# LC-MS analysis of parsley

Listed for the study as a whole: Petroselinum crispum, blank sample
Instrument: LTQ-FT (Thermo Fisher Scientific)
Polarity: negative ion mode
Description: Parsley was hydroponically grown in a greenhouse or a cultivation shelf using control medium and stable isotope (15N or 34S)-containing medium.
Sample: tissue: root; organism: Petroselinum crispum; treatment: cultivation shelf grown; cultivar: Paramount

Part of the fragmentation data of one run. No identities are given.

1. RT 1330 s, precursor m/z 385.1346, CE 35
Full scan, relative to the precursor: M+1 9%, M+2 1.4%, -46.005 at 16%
[340.114] 100

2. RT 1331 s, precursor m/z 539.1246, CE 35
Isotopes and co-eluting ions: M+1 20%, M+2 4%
[199.068] 100, [381.190] 10, [383.245] 15, [411.310] 10, [418.411] 15, [493.421] 11, [503.268] 14, [505.432] 11, [521.516] 25, [522.303] 10

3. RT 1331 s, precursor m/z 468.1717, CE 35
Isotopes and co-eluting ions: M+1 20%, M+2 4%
[339.214] 100, [422.029] 4

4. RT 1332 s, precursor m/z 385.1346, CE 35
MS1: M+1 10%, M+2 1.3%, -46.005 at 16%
[339.148] 100

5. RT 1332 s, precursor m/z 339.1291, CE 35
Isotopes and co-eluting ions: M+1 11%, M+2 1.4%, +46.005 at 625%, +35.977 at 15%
[161.055] 7, [207.037] 100

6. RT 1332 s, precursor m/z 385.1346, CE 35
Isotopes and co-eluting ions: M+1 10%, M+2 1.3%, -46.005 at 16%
[339.270] 9, [340.185] 100

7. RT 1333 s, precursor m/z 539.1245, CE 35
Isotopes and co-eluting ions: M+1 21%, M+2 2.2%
[198.911] 100, [248.925] 14, [363.399] 28, [408.842] 11, [447.148] 22, [464.096] 17, [467.310] 10, [500.923] 16, [503.423] 59, [521.205] 30

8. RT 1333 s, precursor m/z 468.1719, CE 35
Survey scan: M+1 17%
[339.219] 100, [373.032] 4

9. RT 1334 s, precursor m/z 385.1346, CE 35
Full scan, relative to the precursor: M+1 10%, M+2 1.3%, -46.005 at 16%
[339.179] 100

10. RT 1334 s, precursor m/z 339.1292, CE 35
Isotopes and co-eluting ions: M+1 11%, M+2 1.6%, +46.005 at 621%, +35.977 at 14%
[161.005] 8, [207.112] 100

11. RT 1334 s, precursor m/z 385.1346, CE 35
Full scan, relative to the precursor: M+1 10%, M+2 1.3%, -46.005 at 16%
[339.112] 8, [340.193] 100

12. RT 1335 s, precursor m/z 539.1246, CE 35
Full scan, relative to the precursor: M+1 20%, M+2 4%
[154.962] 13, [181.021] 8, [199.021] 100, [389.235] 8, [390.049] 9, [433.091] 11, [493.026] 26, [501.257] 15, [503.321] 52, [521.216] 26

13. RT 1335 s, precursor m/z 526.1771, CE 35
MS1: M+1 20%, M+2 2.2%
[323.228] 6, [383.122] 5, [392.140] 9, [393.430] 8, [394.094] 59, [479.735] 4, [480.447] 8, [482.088] 100

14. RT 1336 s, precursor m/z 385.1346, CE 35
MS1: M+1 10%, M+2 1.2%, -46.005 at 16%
[339.139] 100

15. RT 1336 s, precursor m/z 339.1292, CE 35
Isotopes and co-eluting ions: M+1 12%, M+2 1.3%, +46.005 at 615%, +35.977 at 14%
[161.046] 7, [207.064] 100

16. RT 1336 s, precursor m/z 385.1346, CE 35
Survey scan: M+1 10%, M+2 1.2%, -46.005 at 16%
[339.267] 11, [340.170] 100

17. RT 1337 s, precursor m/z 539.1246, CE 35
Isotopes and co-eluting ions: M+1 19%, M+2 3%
[198.989] 100, [393.218] 22, [409.031] 9, [447.112] 82, [466.907] 14, [495.081] 28, [501.377] 28, [503.527] 17, [521.375] 39, [522.195] 37

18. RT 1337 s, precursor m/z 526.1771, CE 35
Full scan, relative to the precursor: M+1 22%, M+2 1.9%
[171.982] 5, [186.131] 6, [292.074] 6, [323.291] 10, [394.152] 83, [480.426] 6, [481.968] 100

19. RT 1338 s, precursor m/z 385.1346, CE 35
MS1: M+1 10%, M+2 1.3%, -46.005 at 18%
[339.162] 100

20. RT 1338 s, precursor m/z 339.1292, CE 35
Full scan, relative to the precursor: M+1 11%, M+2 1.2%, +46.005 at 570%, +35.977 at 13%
[160.960] 7, [207.035] 100

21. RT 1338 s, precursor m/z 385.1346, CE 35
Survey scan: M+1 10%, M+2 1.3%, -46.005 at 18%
[339.442] 10, [340.189] 100

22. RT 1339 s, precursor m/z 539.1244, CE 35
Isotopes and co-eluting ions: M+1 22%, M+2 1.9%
[198.907] 100, [323.206] 29, [331.243] 20, [383.139] 31, [391.101] 31, [447.138] 33, [493.357] 38, [501.123] 35, [503.226] 43, [521.691] 37

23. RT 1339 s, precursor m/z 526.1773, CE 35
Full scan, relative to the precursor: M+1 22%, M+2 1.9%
[186.172] 5, [394.173] 100, [466.034] 9, [480.277] 12, [482.137] 83, [508.487] 7

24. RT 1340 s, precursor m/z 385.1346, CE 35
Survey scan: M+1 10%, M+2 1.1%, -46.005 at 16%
[339.170] 100

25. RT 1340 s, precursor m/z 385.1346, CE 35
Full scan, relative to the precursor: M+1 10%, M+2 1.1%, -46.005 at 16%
[339.187] 8, [340.161] 100

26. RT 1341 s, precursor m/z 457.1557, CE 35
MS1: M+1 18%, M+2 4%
[295.231] 28, [312.210] 12, [319.212] 18, [339.005] 18, [341.210] 16, [350.741] 17, [410.297] 100, [411.229] 89, [413.086] 22, [421.164] 20

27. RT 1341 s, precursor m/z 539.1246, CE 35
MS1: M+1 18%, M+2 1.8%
[199.010] 100, [262.118] 7, [306.121] 11, [387.978] 5, [402.053] 5, [447.211] 47, [455.391] 9, [493.464] 19, [503.332] 23, [521.241] 62

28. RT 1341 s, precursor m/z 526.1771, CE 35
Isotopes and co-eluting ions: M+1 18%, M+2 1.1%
[185.903] 10, [394.201] 100, [480.233] 13, [482.099] 98, [490.167] 5, [508.360] 16

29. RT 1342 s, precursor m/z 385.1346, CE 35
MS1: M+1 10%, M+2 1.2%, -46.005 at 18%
[339.162] 100

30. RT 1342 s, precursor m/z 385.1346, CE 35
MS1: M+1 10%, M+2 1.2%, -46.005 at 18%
[339.339] 11, [340.161] 100

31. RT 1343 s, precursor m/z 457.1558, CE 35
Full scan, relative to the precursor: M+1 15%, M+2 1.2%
[281.057] 33, [334.284] 28, [335.414] 25, [339.175] 52, [363.322] 47, [409.950] 29, [411.134] 100, [413.228] 24, [437.994] 31, [439.264] 28

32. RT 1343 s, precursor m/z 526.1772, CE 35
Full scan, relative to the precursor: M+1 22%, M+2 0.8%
[391.819] 12, [394.019] 47, [430.340] 10, [434.358] 11, [478.410] 9, [480.178] 17, [480.837] 5, [482.210] 100, [483.161] 12, [508.122] 7

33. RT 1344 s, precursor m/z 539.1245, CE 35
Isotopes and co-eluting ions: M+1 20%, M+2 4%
[198.998] 81, [312.342] 35, [383.160] 37, [407.137] 29, [447.042] 25, [492.889] 87, [495.117] 37, [501.215] 20, [503.282] 25, [521.176] 100

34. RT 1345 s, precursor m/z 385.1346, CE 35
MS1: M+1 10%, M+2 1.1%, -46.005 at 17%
[339.154] 100

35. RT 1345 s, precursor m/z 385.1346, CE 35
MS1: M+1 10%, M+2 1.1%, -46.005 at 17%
[340.165] 100

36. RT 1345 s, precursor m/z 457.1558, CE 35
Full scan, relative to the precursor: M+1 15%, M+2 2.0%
[299.153] 100, [334.289] 65, [339.308] 35, [341.062] 61, [349.204] 34, [410.323] 34, [411.138] 59, [416.453] 39, [421.020] 72, [439.022] 48

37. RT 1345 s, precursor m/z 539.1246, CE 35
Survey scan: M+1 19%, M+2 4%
[199.052] 23, [318.234] 45, [376.858] 41, [383.235] 100, [409.204] 49, [412.488] 30, [447.062] 38, [493.029] 28, [503.355] 29, [522.347] 59

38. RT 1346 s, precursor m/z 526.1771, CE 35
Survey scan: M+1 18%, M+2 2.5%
[304.216] 4, [394.119] 88, [395.075] 10, [430.949] 4, [435.365] 5, [472.115] 4, [480.491] 4, [482.092] 100, [508.342] 12

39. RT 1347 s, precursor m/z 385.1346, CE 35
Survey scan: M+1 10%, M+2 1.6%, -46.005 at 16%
[339.186] 100

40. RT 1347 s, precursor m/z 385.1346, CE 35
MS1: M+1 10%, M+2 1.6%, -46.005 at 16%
[339.446] 15, [340.276] 100

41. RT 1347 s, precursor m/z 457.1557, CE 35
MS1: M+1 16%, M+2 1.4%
[204.991] 23, [213.160] 24, [281.233] 57, [339.215] 36, [341.128] 26, [383.129] 28, [409.363] 23, [410.999] 100, [413.063] 50, [439.651] 42

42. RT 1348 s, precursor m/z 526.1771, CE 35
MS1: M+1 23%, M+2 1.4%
[392.124] 6, [394.193] 62, [395.297] 9, [435.775] 9, [466.301] 7, [480.323] 14, [482.021] 100

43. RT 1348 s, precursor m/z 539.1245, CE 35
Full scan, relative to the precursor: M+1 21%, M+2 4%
[198.946] 100, [377.049] 27, [393.389] 24, [407.761] 58, [446.900] 29, [464.343] 26, [492.795] 28, [493.998] 19, [501.105] 30, [503.328] 72

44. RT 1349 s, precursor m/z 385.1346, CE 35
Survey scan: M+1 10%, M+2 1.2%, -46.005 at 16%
[339.159] 100

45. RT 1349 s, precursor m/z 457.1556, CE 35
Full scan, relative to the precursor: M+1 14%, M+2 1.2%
[157.149] 75, [339.112] 73, [373.148] 36, [382.979] 71, [398.182] 48, [411.280] 77, [427.072] 38, [429.358] 38, [439.155] 100, [440.435] 64

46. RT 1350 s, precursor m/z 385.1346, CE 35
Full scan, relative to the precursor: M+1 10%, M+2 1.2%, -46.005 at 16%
[339.281] 12, [340.203] 100

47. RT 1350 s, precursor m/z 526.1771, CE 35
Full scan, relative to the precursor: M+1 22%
[296.160] 4, [306.101] 5, [394.125] 42, [460.258] 10, [479.873] 15, [482.203] 100, [508.078] 10

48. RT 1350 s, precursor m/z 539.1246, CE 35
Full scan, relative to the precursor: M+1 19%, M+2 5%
[198.896] 100, [284.773] 25, [410.345] 16, [447.130] 24, [451.143] 29, [454.922] 22, [495.375] 21, [501.196] 46, [503.392] 43, [520.961] 11

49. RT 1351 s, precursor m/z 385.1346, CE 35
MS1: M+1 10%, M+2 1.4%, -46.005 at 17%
[339.193] 100

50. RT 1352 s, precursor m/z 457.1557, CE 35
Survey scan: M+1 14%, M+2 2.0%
[256.848] 41, [283.331] 35, [298.090] 36, [328.034] 30, [365.130] 56, [369.173] 33, [383.069] 100, [399.218] 58, [412.278] 41, [439.113] 38

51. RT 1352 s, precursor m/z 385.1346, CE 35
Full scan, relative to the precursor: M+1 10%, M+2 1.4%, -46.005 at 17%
[339.324] 12, [340.197] 100

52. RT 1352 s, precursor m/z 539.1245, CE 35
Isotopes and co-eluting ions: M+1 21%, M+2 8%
[383.227] 33, [420.963] 33, [447.209] 28, [493.237] 50, [493.969] 27, [495.023] 43, [500.821] 33, [501.430] 100, [520.916] 63, [521.973] 24

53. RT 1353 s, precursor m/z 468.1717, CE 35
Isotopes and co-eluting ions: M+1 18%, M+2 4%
[306.196] 6, [336.925] 9, [339.139] 100, [354.372] 5, [393.208] 7, [424.287] 7, [432.251] 10, [438.023] 10, [447.519] 6, [450.181] 4

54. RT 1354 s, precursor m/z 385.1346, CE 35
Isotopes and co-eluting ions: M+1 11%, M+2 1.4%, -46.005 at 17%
[339.183] 100

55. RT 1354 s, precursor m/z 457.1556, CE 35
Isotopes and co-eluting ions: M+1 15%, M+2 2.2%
[162.935] 31, [257.005] 22, [288.131] 44, [341.292] 30, [343.259] 65, [356.943] 49, [394.090] 35, [410.920] 100, [419.287] 34, [421.079] 38

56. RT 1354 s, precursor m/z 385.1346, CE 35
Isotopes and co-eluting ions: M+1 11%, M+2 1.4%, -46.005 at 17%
[339.368] 21, [340.190] 100

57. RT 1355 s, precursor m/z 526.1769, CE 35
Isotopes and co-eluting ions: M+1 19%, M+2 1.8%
[243.859] 4, [393.860] 33, [394.468] 17, [397.150] 6, [480.230] 10, [482.071] 100, [508.282] 7

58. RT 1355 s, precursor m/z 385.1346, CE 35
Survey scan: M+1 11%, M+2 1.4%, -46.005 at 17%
[341.147] 100

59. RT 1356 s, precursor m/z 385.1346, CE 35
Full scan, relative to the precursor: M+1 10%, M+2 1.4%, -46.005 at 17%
[339.167] 100

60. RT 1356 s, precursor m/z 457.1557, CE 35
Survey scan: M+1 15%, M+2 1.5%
[174.866] 34, [294.087] 49, [339.390] 50, [356.237] 37, [365.356] 46, [373.148] 43, [383.095] 100, [413.250] 34, [414.177] 68, [439.349] 39

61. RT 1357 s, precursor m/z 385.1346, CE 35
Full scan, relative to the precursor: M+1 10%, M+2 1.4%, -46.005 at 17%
[339.142] 8, [340.145] 100

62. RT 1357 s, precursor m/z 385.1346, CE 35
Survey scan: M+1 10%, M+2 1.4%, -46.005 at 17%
[341.135] 100

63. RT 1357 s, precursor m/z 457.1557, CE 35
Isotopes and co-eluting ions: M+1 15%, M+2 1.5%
[217.147] 16, [333.269] 44, [340.226] 54, [342.226] 14, [370.101] 21, [412.053] 41, [414.146] 39, [420.234] 47, [423.312] 15, [440.054] 100

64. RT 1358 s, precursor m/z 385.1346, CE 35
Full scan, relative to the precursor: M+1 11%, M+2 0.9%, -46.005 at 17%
[339.136] 100

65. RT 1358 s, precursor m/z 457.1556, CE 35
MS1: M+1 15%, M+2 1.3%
[218.033] 100, [295.083] 90, [311.379] 60, [326.250] 20, [339.110] 55, [396.277] 22, [398.264] 22, [412.876] 25, [414.085] 24, [439.031] 64

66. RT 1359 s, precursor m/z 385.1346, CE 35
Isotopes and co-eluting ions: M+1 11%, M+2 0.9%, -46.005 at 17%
[339.125] 8, [340.262] 100

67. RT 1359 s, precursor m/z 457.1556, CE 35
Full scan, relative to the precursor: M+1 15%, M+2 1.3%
[258.895] 22, [288.246] 53, [352.289] 30, [359.187] 39, [383.992] 78, [385.887] 26, [411.876] 100, [414.233] 25, [431.022] 28, [440.139] 55

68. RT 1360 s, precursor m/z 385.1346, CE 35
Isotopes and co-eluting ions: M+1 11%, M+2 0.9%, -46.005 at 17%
[341.155] 100

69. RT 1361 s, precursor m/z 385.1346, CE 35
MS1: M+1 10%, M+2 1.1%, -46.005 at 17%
[339.189] 100

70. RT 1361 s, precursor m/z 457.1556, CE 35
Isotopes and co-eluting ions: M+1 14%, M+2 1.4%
[288.130] 19, [309.048] 100, [317.198] 30, [334.140] 39, [338.991] 42, [391.064] 39, [393.172] 19, [411.375] 57, [413.424] 31, [439.336] 82

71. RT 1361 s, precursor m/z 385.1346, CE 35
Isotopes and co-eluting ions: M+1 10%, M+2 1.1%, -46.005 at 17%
[339.247] 13, [340.195] 100

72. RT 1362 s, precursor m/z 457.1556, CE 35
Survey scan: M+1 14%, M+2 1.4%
[251.917] 50, [263.851] 28, [273.257] 33, [289.081] 29, [305.149] 35, [306.148] 79, [338.048] 33, [363.438] 71, [368.114] 32, [412.011] 100

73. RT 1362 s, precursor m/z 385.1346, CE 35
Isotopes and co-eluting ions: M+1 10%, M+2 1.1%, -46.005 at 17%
[339.271] 4, [340.292] 8, [341.241] 100

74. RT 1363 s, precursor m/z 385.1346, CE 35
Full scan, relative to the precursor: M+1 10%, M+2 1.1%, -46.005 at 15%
[339.165] 100

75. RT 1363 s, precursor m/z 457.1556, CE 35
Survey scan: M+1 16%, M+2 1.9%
[208.143] 25, [252.112] 21, [257.035] 80, [281.037] 48, [288.060] 74, [305.193] 55, [339.160] 25, [349.404] 19, [397.304] 100, [411.077] 48

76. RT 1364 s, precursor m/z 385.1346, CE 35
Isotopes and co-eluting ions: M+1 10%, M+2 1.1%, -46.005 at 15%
[339.421] 17, [340.164] 100

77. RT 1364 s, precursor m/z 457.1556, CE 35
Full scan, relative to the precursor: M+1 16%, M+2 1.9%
[257.926] 40, [288.023] 31, [321.750] 32, [353.665] 32, [367.934] 22, [399.430] 76, [412.240] 77, [420.041] 100, [423.162] 88, [440.356] 42

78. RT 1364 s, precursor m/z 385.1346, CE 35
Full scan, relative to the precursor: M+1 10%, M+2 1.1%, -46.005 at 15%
[340.526] 9, [341.186] 100

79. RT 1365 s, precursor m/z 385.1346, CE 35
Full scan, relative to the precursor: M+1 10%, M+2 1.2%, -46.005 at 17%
[339.143] 100

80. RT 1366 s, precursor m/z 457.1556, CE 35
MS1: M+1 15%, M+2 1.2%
[199.097] 52, [288.183] 95, [307.176] 87, [311.345] 54, [312.320] 43, [339.252] 40, [364.981] 38, [408.955] 53, [411.092] 100, [421.095] 41

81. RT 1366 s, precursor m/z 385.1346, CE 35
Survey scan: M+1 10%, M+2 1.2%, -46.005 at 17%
[339.271] 8, [340.269] 100

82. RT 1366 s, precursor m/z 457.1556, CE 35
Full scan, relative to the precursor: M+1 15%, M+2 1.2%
[298.155] 79, [306.274] 28, [326.924] 33, [339.143] 33, [369.914] 52, [390.044] 31, [412.067] 34, [414.176] 100, [420.088] 30, [423.231] 54

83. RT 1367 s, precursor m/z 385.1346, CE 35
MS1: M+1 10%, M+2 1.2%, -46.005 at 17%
[341.100] 100

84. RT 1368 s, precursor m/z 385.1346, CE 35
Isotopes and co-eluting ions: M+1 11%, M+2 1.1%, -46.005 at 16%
[339.183] 100

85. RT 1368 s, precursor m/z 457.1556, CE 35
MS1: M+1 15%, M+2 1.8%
[269.906] 54, [288.059] 100, [305.338] 34, [339.382] 47, [346.747] 24, [365.126] 27, [383.377] 31, [397.323] 79, [416.785] 23, [426.668] 23

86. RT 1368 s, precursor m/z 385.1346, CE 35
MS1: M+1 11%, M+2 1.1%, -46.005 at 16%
[339.264] 18, [340.162] 100

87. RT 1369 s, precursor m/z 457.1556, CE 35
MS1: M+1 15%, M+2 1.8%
[203.015] 23, [273.288] 11, [288.970] 35, [306.128] 32, [326.284] 46, [327.014] 26, [398.765] 11, [412.129] 15, [414.005] 100, [422.320] 17

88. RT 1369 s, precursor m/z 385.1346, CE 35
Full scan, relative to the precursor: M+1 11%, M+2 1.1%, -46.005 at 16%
[340.492] 18, [341.158] 100

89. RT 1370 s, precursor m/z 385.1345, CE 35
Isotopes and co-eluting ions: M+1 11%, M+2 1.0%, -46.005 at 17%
[339.152] 100

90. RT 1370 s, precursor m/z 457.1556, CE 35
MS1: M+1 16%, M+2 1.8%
[201.838] 24, [269.008] 23, [281.252] 47, [288.067] 97, [295.161] 52, [385.065] 30, [411.218] 100, [421.416] 34, [439.504] 29, [440.347] 27

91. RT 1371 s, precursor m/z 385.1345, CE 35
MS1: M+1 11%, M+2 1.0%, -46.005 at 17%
[339.137] 8, [340.267] 100

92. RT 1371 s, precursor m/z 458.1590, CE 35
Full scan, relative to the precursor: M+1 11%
[257.806] 85, [288.099] 97, [288.987] 64, [296.371] 89, [306.146] 97, [313.043] 52, [342.254] 100, [412.199] 58, [414.192] 57, [445.978] 68

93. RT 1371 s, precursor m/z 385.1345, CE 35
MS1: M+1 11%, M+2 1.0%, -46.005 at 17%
[340.351] 8, [341.236] 100

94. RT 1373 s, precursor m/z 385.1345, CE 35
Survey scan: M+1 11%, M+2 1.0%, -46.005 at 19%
[339.171] 100

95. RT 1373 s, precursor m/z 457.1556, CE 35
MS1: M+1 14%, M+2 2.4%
[175.179] 29, [288.108] 100, [329.240] 12, [332.138] 24, [339.284] 36, [367.381] 11, [383.298] 12, [411.374] 40, [413.083] 33, [421.201] 20

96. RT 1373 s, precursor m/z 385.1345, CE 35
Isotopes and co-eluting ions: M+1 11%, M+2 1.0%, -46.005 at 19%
[340.137] 100

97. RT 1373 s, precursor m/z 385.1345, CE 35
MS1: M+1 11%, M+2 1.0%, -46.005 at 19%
[339.188] 4, [340.446] 13, [341.185] 100

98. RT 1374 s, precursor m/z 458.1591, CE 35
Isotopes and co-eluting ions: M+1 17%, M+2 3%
[295.947] 100, [302.098] 26, [311.763] 47, [332.024] 32, [357.905] 41, [358.910] 31, [393.916] 51, [412.234] 27, [428.458] 43, [440.108] 37

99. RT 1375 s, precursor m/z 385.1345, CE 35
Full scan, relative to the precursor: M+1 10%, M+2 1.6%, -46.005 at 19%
[339.140] 100

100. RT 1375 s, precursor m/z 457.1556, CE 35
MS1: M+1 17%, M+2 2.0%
[171.018] 20, [307.839] 17, [327.122] 20, [339.372] 86, [370.833] 50, [372.258] 21, [393.171] 49, [411.294] 100, [413.228] 86, [439.054] 26
